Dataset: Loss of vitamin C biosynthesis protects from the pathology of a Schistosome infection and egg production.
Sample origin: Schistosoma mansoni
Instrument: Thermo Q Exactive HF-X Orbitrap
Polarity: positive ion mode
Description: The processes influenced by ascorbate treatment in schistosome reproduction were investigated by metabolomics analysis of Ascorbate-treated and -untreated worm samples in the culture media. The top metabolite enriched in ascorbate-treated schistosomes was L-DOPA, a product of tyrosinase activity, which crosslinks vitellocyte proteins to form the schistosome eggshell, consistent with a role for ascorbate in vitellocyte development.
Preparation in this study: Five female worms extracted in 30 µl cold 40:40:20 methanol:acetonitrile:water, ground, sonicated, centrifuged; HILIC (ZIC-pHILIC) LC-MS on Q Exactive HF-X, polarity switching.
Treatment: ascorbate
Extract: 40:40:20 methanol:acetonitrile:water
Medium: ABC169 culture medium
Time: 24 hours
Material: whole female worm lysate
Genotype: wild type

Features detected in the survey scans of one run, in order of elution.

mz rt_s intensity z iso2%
233.113 471 2.9e5 - -
469.069 471 2.5e5 - -
184.053 471 1.7e5 - -
951.268 471 1.6e5 - -
206.992 471 1.4e5 - -
245.113 472 1.2e6 - -
559.157 472 1.1e6 1 -
148.056 472 6.5e5 - -
810.598 472 4.4e5 1 -
1011.178 472 3.2e5 - -
91.054 472 3.2e5 - -
568.183 472 2.6e5 - -
760.583 472 2.5e5 - -
537.087 472 2.1e5 - -
246.206 472 2.1e5 - -
97.076 472 1.6e5 - -
212.038 472 1.5e5 - -
123.080 472 1.4e5 - -
363.136 472 1.4e5 - -
348.081 474 3.5e5 - -
782.568 474 2.6e5 1 -
116.073 474 2.4e5 - -
423.170 474 2.2e5 - -
450.181 474 1.9e5 - -
152.070 474 1.5e5 - -
358.207 475 5.3e5 - -
118.061 475 3.7e5 - -
308.080 475 3.0e5 - -
445.152 475 2.4e5 - -
136.021 475 2.1e5 - -
386.214 475 1.6e5 - -
585.107 475 1.3e5 - -
158.081 475 1.3e5 - -
227.113 476 1.3e6 - -
308.100 476 6.5e5 - -
951.155 476 2.5e5 - -
212.152 476 1.9e5 - -
131.034 476 1.6e5 - -
349.117 476 1.5e5 - -
270.148 476 1.3e5 - -
834.598 476 1.2e5 - -
131.118 477 8.5e5 - -
331.076 477 5.1e5 - -
146.980 477 4.5e5 - -
310.096 477 3.5e5 - -
239.105 477 3.2e5 - -
261.144 477 3.0e5 - -
618.314 477 2.7e5 - -
741.252 477 2.6e5 - -
212.101 477 2.5e5 - -
473.118 477 2.1e5 - -
116.048 477 1.9e5 - -
262.200 477 1.5e5 - -
276.166 478 1.2e6 - -
194.102 478 1.1e6 - -
176.091 478 8.5e5 - -
950.929 478 4.7e5 - -
496.214 478 4.5e5 - -
204.134 478 4.3e5 - -
198.052 478 4.2e5 - -
195.003 478 3.1e5 - -
472.163 478 2.7e5 - -
260.027 478 2.6e5 - -
162.021 478 2.5e5 - -
320.036 478 2.4e5 - -
263.073 478 2.1e5 - -
361.100 478 1.8e5 - -
100.075 478 1.5e5 - -
77.022 478 1.4e5 - -
328.110 478 1.3e5 - -
88.039 479 2.2e6 - -
238.044 479 1.9e6 - -
272.171 479 9.3e5 - -
148.064 479 8.5e5 - -
214.058 479 7.3e5 - -
254.018 479 6.8e5 - -
308.101 479 4.9e5 - -
431.117 479 2.5e5 - -
415.142 479 2.2e5 - -
212.153 479 1.4e5 - -
144.982 480 1.0e6 - -
402.143 480 2.3e5 - -
148.048 480 1.6e5 - -
368.028 480 1.3e5 - -
184.068 482 1.7e6 - -
125.000 482 8.8e5 - -
951.043 482 3.9e5 - -
950.598 482 3.7e5 - -
176.097 482 3.0e5 - -
176.146 482 2.0e5 - -
127.086 482 1.9e5 - -
136.075 482 1.3e5 - -
96.063 482 1.3e5 - -
198.084 483 1.0e6 - -
184.059 483 5.4e5 - -
177.100 483 2.7e5 - -
408.007 483 2.1e5 - -
314.074 484 9.4e5 1 -
70.066 484 3.7e5 - -
115.086 484 3.1e5 - -
